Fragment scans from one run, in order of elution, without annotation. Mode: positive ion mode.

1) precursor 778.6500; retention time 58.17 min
778.6457: 8 / 761.6235: 1 / 760.6096: 7 / 743.6194: 3 / 655.6500: 11 / 654.6335: 100 /
637.5705: 6 / 632.7443: 1 / 593.6653: 2 / 420.4048: 1 / 418.2615: 2 / 393.2566: 2 /
392.2612: 34 / 390.2536: 3 / 389.3688: 1 / 387.2705: 14 / 372.0181: 2 / 371.0128: 8 /
186.0030: 3 / 184.9897: 7 / 184.0104: 29

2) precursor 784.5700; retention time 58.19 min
767.6462: 2 / 766.6323: 18 / 749.6227: 1 / 741.6231: 2 / 726.4225: 1 / 725.5273: 39 /
724.5386: 14 / 723.5460: 1 / 643.6633: 11 / 621.7596: 1 / 604.6902: 1 / 601.5432: 6 /
600.5620: 2 / 599.5966: 4 / 522.4583: 1 / 474.4441: 6 / 448.3441: 21 / 446.3402: 21 /
421.3696: 2 / 420.3306: 13 / 418.3657: 3 / 395.3513: 5 / 394.2158: 1 / 393.3929: 14 /
392.2843: 37 / 391.3373: 1 / 390.2616: 18 / 365.2381: 2 / 364.3284: 2 / 339.2680: 4 /
337.2446: 4 / 208.0266: 1 / 184.9658: 5 / 184.0146: 100

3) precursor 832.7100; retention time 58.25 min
814.8662: 3 / 789.6823: 1 / 773.6116: 2 / 691.7352: 1 / 671.3589: 5 / 670.6945: 100 /
669.7196: 31 / 668.7259: 11 / 652.7667: 1 / 504.1321: 1 / 503.1276: 3 / 448.4329: 2 /
429.0967: 2 / 356.0483: 3 / 355.0528: 16 / 281.0328: 4 / 266.9934: 2 / 184.0422: 4

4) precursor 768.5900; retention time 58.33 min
725.5347: 2 / 709.5127: 17 / 628.5726: 2 / 627.5641: 100 / 626.7109: 1 / 585.5831: 1 /
341.3089: 1 / 184.0211: 28

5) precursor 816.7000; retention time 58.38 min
798.7313: 22 / 797.7442: 8 / 185.0117: 13 / 184.0319: 100

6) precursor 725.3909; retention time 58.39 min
708.8816: 2 / 708.1871: 71 / 706.5564: 3 / 682.5204: 2 / 681.5103: 1 / 669.4933: 2 /
666.4786: 22 / 627.5836: 1 / 601.6365: 2 / 365.2466: 22 / 364.2567: 30 / 362.2384: 8 /
361.2786: 6 / 351.3135: 100 / 339.9709: 21 / 333.2970: 24 / 237.1363: 2

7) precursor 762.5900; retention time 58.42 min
762.5871: 3 / 744.5421: 1 / 621.6159: 3 / 577.5244: 13 / 378.3119: 2 / 186.0112: 9 /
184.9852: 25 / 184.0249: 100

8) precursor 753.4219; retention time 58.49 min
736.4237: 40 / 735.7484: 7 / 612.6637: 1 / 393.2879: 5 / 392.2665: 6 / 379.3798: 100 /
362.3109: 2 / 361.3589: 37 / 339.9956: 19 / 265.2607: 1

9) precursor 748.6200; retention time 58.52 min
748.6229: 2 / 730.5621: 7 / 607.5771: 14 / 606.6252: 1 / 605.5455: 1 / 563.6564: 2 /
510.4801: 1 / 390.2490: 3 / 385.2474: 13 / 364.2273: 37 / 186.0209: 2 / 184.9444: 7 /
184.0011: 100

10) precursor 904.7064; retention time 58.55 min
887.8476: 7 / 886.6184: 2 / 869.6774: 1 / 845.6443: 14 / 844.6166: 3 / 822.6748: 2 /
819.6138: 3 / 818.5391: 1 / 817.5280: 2 / 787.6921: 2 / 783.4105: 2 / 782.3961: 5 /
768.6105: 15 / 763.7433: 4 / 744.5735: 1 / 721.6947: 4 / 716.6215: 1 / 661.5718: 1 /
644.7914: 2 / 637.4609: 1 / 631.6025: 2 / 605.5698: 4 / 604.4360: 2 / 603.5485: 4 /
602.6085: 1 / 592.5897: 7 / 577.6005: 2 / 384.3467: 1 / 309.2999: 1 / 286.9636: 1 /
184.9561: 4 / 183.9579: 100

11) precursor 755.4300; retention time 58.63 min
739.6531: 2 / 738.2186: 100 / 737.0072: 8 / 736.1204: 3 / 720.2612: 2 / 712.6877: 7 /
711.6293: 2 / 699.5040: 6 / 698.5775: 3 / 696.5001: 38 / 695.4986: 10 / 657.5442: 3 /
631.5455: 4 / 614.6420: 26 / 572.5475: 8 / 571.5432: 2 / 395.4331: 3 / 394.3878: 7 /
393.3112: 21 / 392.3370: 26 / 391.4276: 2 / 381.3522: 73 / 380.4077: 38 / 379.3463: 82 /
365.3093: 2 / 364.3490: 10 / 363.4049: 30 / 362.4080: 11 / 361.4311: 27 / 341.9672: 18 /
341.0000: 11 / 339.9980: 14 / 265.2731: 3 / 239.2328: 2 / 184.0954: 3 / 181.2105: 2

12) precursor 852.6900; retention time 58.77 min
793.6146: 1 / 792.6343: 2 / 712.4547: 4 / 711.6385: 100 / 425.3796: 1 / 183.9911: 9

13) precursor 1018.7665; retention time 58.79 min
1001.7548: 6 / 1000.9505: 100 / 1000.2939: 18 / 983.5621: 10 / 973.9861: 7 / 972.8014: 4 /
960.8470: 6 / 936.4680: 8 / 933.5785: 30 / 931.7531: 5 / 927.4601: 5 / 882.3690: 22 /
860.2975: 6 / 854.7455: 5 / 850.9604: 6 / 838.9760: 12 / 780.7470: 6 / 759.2002: 8 /
746.6227: 10 / 728.5424: 5 / 717.7580: 6 / 706.6115: 6 / 694.7709: 7 / 690.5898: 11 /
676.7573: 30 / 653.4287: 9 / 634.5163: 5 / 627.6202: 11 / 625.6534: 7 / 613.8964: 10 /
588.6051: 5 / 521.3586: 6 / 417.4001: 5 / 414.1904: 5 / 391.3135: 9 / 341.0728: 9

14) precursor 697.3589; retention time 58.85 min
680.9669: 1 / 680.1628: 100 / 678.7408: 15 / 661.6796: 1 / 641.5082: 12 / 637.3600: 1 /
599.6229: 5 / 573.3641: 7 / 339.9940: 22 / 324.2413: 1 / 323.2938: 82 / 312.3054: 1 /
311.2924: 3 / 305.3132: 15 / 254.0919: 1 / 223.2645: 1

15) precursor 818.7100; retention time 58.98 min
800.7507: 17 / 799.7867: 4 / 759.5629: 6 / 677.6393: 4 / 656.7388: 1 / 633.6370: 15 /
547.5400: 2 / 463.3428: 1 / 186.0264: 8 / 185.0380: 18 / 184.0406: 100

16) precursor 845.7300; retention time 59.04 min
837.4060: 2 / 828.5615: 3 / 827.7142: 19 / 803.6658: 2 / 802.6469: 1 / 787.6081: 8 /
786.6159: 10 / 759.0535: 1 / 731.6459: 2 / 719.6159: 2 / 705.6733: 2 / 704.7704: 3 /
683.6982: 8 / 682.7940: 1 / 661.7194: 2 / 660.6509: 21 / 659.6702: 2 / 585.5726: 3 /
563.4505: 2 / 507.3590: 4 / 506.4080: 3 / 505.4187: 2 / 461.3431: 2 / 460.3471: 1 /
459.3535: 3 / 283.0496: 2 / 264.2575: 1 / 236.0438: 2 / 186.0993: 6 / 185.0147: 24 /
184.0098: 100 / 183.2156: 1

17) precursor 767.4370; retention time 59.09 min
750.2700: 35 / 748.8901: 3 / 724.5958: 2 / 723.6051: 3 / 711.5880: 2 / 708.5397: 9 /
707.5218: 14 / 643.6635: 3 / 642.7218: 5 / 627.6290: 2 / 626.5399: 58 / 625.5273: 7 /
620.6966: 3 / 587.6889: 1 / 586.5977: 2 / 527.4469: 2 / 526.4276: 2 / 480.3575: 1 /
407.3860: 1 / 393.3720: 100 / 375.3677: 34 / 339.9427: 15 / 264.2786: 2 / 184.9904: 3 /
184.0212: 35

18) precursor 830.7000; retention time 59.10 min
830.6935: 1 / 812.7656: 3 / 772.5524: 1 / 771.5202: 4 / 689.6831: 15 / 688.7092: 2 /
669.3830: 4 / 668.6752: 100 / 650.7052: 1 / 645.6562: 2 / 184.9679: 3 / 184.0120: 19

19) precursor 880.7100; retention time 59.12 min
880.7023: 20 / 863.5047: 5 / 862.6550: 3 / 837.7051: 1 / 822.5613: 1 / 821.6470: 7 /
798.6752: 3 / 794.6745: 2 / 793.5782: 2 / 782.6645: 1 / 748.7229: 1 / 739.6921: 24 /
697.6682: 2 / 625.3109: 1 / 621.5197: 9 / 607.6224: 2 / 595.5283: 1 / 594.5998: 1 /
592.5516: 5 / 579.6351: 5 / 286.9617: 5 / 283.0253: 1 / 186.0540: 2 / 184.9500: 7 /
183.9892: 100

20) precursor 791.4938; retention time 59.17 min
774.3383: 23 / 772.7006: 1 / 761.5595: 1 / 748.5012: 1 / 747.5062: 2 / 732.5964: 2 /
731.5316: 3 / 667.6238: 1 / 650.5513: 11 / 649.5661: 4 / 607.4650: 1 / 606.5767: 81 /
605.6022: 12 / 435.4320: 100 / 418.0353: 1 / 417.4148: 45 / 347.3671: 1 / 333.3060: 1 /
321.9261: 17 / 319.3266: 1 / 305.2745: 1 / 291.2928: 1 / 185.9947: 2 / 185.0030: 6 /
184.0100: 31

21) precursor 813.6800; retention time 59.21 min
796.7339: 2 / 795.6689: 51 / 771.5913: 1 / 755.5811: 3 / 754.5419: 4 / 753.6562: 3 /
726.5680: 2 / 715.6813: 2 / 673.6262: 1 / 672.6567: 7 / 651.7487: 5 / 650.6401: 3 /
633.6345: 3 / 632.7554: 3 / 631.6335: 2 / 630.5700: 1 / 628.5450: 41 / 627.5763: 3 /
606.6628: 2 / 475.3790: 100 / 474.3676: 81 / 447.3297: 5 / 446.3046: 4 / 424.4164: 3 /
423.4218: 2 / 419.2872: 2 / 418.3505: 2 / 391.2581: 7 / 390.2409: 8 / 364.2961: 1 /
340.2625: 12 / 339.2596: 12 / 208.0029: 2 / 185.0337: 1 / 184.0159: 95

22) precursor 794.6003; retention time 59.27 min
777.5657: 6 / 776.4956: 4 / 751.6737: 2 / 736.5229: 3 / 735.5637: 29 / 670.6314: 2 /
653.5877: 73 / 652.6022: 2 / 632.6797: 16 / 616.7413: 9 / 614.6620: 51 / 613.8640: 1 /
611.4766: 1 / 609.6514: 2 / 602.7505: 2 / 549.6092: 3 / 537.6741: 1 / 526.3718: 2 /
523.5705: 6 / 521.6183: 2 / 508.3602: 2 / 495.5074: 2 / 438.5176: 3 / 437.4803: 3 /
436.4526: 9 / 435.4766: 2 / 434.3261: 2 / 420.4968: 1 / 418.4443: 5 / 376.4570: 5 /
324.0666: 2 / 322.1000: 2 / 264.2307: 21 / 185.8738: 1 / 184.8045: 4 / 184.0171: 100

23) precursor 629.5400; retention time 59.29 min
612.5654: 8 / 611.5869: 6 / 602.6799: 3 / 573.5839: 2 / 555.5916: 4 / 408.4052: 2 /
395.3601: 2 / 384.4033: 3 / 346.3312: 4 / 345.2431: 23 / 344.2752: 2 / 343.2822: 21 /
342.2923: 36 / 341.2806: 91 / 339.3390: 3 / 327.2104: 2 / 289.2127: 8 / 271.2244: 9 /
270.2580: 2 / 269.2464: 2 / 267.2468: 5 / 265.2578: 3 / 264.2293: 100 / 262.2293: 2 /
261.2630: 2 / 205.2296: 2 / 203.1364: 3 / 201.1059: 3 / 191.1827: 2 / 189.1082: 2 /
177.2115: 2 / 175.0740: 2 / 173.0822: 3 / 163.1205: 3 / 161.0747: 2 / 145.0089: 2

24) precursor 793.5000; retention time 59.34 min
776.5245: 50 / 775.4542: 11 / 749.6718: 3 / 734.6597: 10 / 733.6040: 11 / 694.7195: 3 /
669.5813: 3 / 668.5867: 5 / 652.5656: 86 / 651.5488: 11 / 646.6801: 2 / 630.7211: 2 /
613.7058: 4 / 612.6766: 4 / 608.6249: 17 / 607.8479: 5 / 606.6760: 9 / 522.5928: 3 /
521.5645: 3 / 494.4584: 3 / 438.0684: 5 / 437.4410: 71 / 436.4720: 48 / 435.4218: 72 /
419.4515: 32 / 418.4304: 23 / 417.4120: 32 / 323.9693: 9 / 323.0963: 8 / 322.0134: 12 /
321.2668: 3 / 265.2507: 2 / 264.2628: 5 / 198.9899: 2 / 184.9747: 11 / 184.0098: 100

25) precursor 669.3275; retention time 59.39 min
652.2770: 11 / 651.6274: 76 / 650.6443: 100 / 633.7155: 4 / 632.6286: 5 / 339.9363: 2 /
300.2469: 2 / 295.2170: 7 / 282.2467: 2

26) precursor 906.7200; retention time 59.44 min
889.6289: 6 / 888.1837: 2 / 855.8102: 2 / 847.7309: 13 / 843.7987: 2 / 838.7027: 3 /
824.7946: 4 / 821.6735: 2 / 819.5550: 3 / 808.7010: 3 / 799.6069: 2 / 794.5362: 2 /
775.7500: 4 / 770.6611: 12 / 765.9008: 5 / 764.7946: 2 / 761.6513: 2 / 754.5926: 2 /
748.7933: 2 / 723.7481: 5 / 647.5039: 3 / 646.5470: 13 / 643.4568: 2 / 634.7743: 2 /
626.7355: 2 / 625.5169: 2 / 620.6885: 3 / 606.6160: 1 / 605.6949: 3 / 603.5121: 2 /
594.2162: 3 / 592.6183: 10 / 577.6368: 3 / 286.9939: 5 / 185.1159: 3 / 184.0107: 100

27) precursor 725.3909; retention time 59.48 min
708.3978: 49 / 707.7654: 34 / 706.8755: 4 / 682.5120: 4 / 681.5192: 4 / 669.5369: 3 /
666.4966: 44 / 627.6152: 3 / 601.5979: 3 / 600.5491: 2 / 584.4759: 1 / 365.2375: 44 /
364.2283: 54 / 362.2220: 15 / 361.2629: 11 / 351.3210: 100 / 339.9642: 19 / 333.3083: 25 /
267.2279: 1 / 249.2445: 1 / 237.1804: 1

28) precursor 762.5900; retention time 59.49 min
744.4946: 1 / 621.5361: 3 / 577.5315: 21 / 378.3374: 3 / 185.9964: 9 / 185.0129: 25 /
184.0214: 100

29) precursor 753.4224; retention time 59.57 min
736.3807: 39 / 735.4792: 15 / 710.5511: 2 / 709.5643: 2 / 697.5895: 3 / 612.5262: 5 /
393.2690: 23 / 392.2425: 27 / 390.2686: 3 / 389.3920: 2 / 380.1523: 1 / 379.3116: 100 /
365.3672: 3 / 364.1983: 4 / 362.2230: 6 / 361.3050: 41 / 339.9346: 17 / 305.2943: 1 /
291.2493: 1 / 279.3078: 1 / 265.1663: 1

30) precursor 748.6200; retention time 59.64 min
730.5425: 10 / 705.6151: 1 / 607.5877: 20 / 606.6058: 2 / 605.5959: 2 / 563.6258: 4 /
510.4164: 1 / 390.2562: 5 / 385.2363: 18 / 364.2638: 53 / 359.3265: 1 / 266.2990: 2 /
186.0020: 2 / 184.9737: 9 / 184.0294: 100

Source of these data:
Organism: Homo sapiens
MS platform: LTQ Orbitrap Velos
Preparation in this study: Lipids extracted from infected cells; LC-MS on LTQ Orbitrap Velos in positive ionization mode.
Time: 60 h post-infection
Strain: 2B4
Treatment: mock infection
Material: cells
Dose: MOI 5
Method: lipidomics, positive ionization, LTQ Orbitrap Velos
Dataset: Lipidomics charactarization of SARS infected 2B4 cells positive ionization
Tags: proteomics
Accession: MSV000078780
